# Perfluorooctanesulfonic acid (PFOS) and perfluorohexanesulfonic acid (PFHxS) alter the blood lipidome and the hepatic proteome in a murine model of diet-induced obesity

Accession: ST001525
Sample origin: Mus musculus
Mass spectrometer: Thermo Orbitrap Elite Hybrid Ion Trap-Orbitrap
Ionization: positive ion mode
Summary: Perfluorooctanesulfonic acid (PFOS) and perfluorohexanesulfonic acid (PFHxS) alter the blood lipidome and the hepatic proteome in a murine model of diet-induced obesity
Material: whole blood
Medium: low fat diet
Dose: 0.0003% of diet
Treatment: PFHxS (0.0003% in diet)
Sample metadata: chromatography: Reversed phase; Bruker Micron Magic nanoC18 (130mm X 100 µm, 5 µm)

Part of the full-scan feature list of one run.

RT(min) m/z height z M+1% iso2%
26.49 424.897 6.3e2 - - -
26.51 729.935 1.4e3 2 77 -
26.51 738.449 6.8e2 2 66 -
26.54 739.387 9.4e2 - - -
26.54 523.114 8.5e2 - - -
26.56 560.340 8.4e2 - - -
26.56 521.118 7.8e2 - - -
26.59 392.288 1.1e3 - - -
26.61 434.882 2.8e3 - - -
26.61 452.870 2.5e3 - - -
26.61 454.867 2.0e3 - - -
26.61 450.873 1.3e3 - - -
26.61 456.864 8.5e2 - - -
26.61 568.854 7.6e2 - - -
26.64 430.888 7.2e3 1 10 82
26.64 428.891 3.2e3 - - -
26.64 394.301 1.2e3 - - -
26.64 436.879 7.7e2 - - -
26.67 743.193 7.5e2 - - -
26.67 866.801 6.7e2 - - -
26.69 655.351 6.6e2 - - -
26.69 476.199 6.3e2 - - -
26.69 751.948 6.2e2 - - -
26.72 743.435 9.5e2 - - -
26.72 582.102 7.4e2 - - -
26.72 483.076 6.1e2 - - -
26.79 614.179 9.6e2 - - -
26.88 1053.774 7.2e2 - - -
26.88 597.133 6.1e2 - - -
27.02 414.061 8.0e2 - - -
27.02 815.214 6.7e2 - - -
27.07 1013.516 9.4e2 2 101 -
27.12 431.092 1.2e3 - - -
27.16 430.888 7.7e3 - - -
27.16 432.885 5.8e3 - - -
27.16 428.891 3.4e3 - - -
27.16 434.882 2.8e3 - - -
27.16 452.870 2.0e3 - - -
27.16 454.867 1.6e3 - - -
27.16 450.873 9.5e2 - - -
27.21 360.032 6.5e2 - - -
27.31 449.120 6.0e2 - - -
27.41 597.152 6.3e2 - - -
27.44 394.083 6.9e2 - - -
27.52 476.199 6.1e2 - - -
27.56 670.174 7.1e2 - - -
27.56 360.032 6.7e2 - - -
27.59 596.132 1.2e3 - - -
27.62 466.140 6.3e2 - - -
27.65 523.278 1.5e3 - - -
27.65 464.151 6.7e2 - - -
27.68 452.870 8.1e2 - - -
27.76 401.000 6.9e2 - - -
27.82 709.824 6.9e2 - - -
27.84 489.071 6.3e2 - - -
27.89 432.091 3.5e3 - - -
27.89 389.251 2.5e3 1 16 -
27.89 415.052 1.5e3 1 30 -
27.89 369.188 7.8e2 - - -
27.95 433.047 6.4e2 - - -
27.95 1110.788 6.2e2 - - -
27.98 741.195 1.7e3 - - -
27.98 419.316 7.8e2 - - -
27.98 367.269 6.5e2 - - -
28.00 872.818 9.6e2 - - -
28.05 351.178 1.4e3 - - -
28.12 566.071 6.2e2 - - -
28.14 447.123 2.9e3 - - -
28.21 385.147 8.9e2 - - -
28.21 487.110 8.1e2 - - -
28.24 430.888 5.8e3 - - -
28.24 432.885 4.4e3 - - -
28.24 428.891 2.8e3 - - -
28.24 434.882 2.4e3 - - -
28.27 384.236 1.1e3 - - -
28.27 377.157 8.0e2 - - -
28.27 760.220 7.6e2 - - -
28.34 449.121 9.9e2 - - -
28.36 387.235 6.7e2 - - -
28.36 522.114 6.2e2 - - -
28.40 387.199 9.7e2 - - -
28.43 816.215 6.7e2 - - -
28.51 544.118 6.7e2 - - -
28.54 373.105 7.1e2 - - -
28.60 1059.791 7.1e2 - - -
28.60 1053.774 6.6e2 - - -
28.67 452.870 9.3e2 - - -
28.71 469.329 7.1e2 - - -
28.71 436.880 6.2e2 - - -
28.76 570.340 1.7e3 1 45 -
28.90 431.225 7.7e2 - - -
28.90 401.984 6.5e2 - - -
29.12 523.113 1.3e3 - - -
29.12 464.150 7.4e2 - - -
29.16 597.133 6.8e2 - - -
29.16 353.157 6.5e2 - - -
29.22 430.888 6.6e3 1 8 79
29.22 428.891 3.0e3 - - -
29.22 434.882 2.0e3 - - -
29.22 452.870 1.6e3 - - -
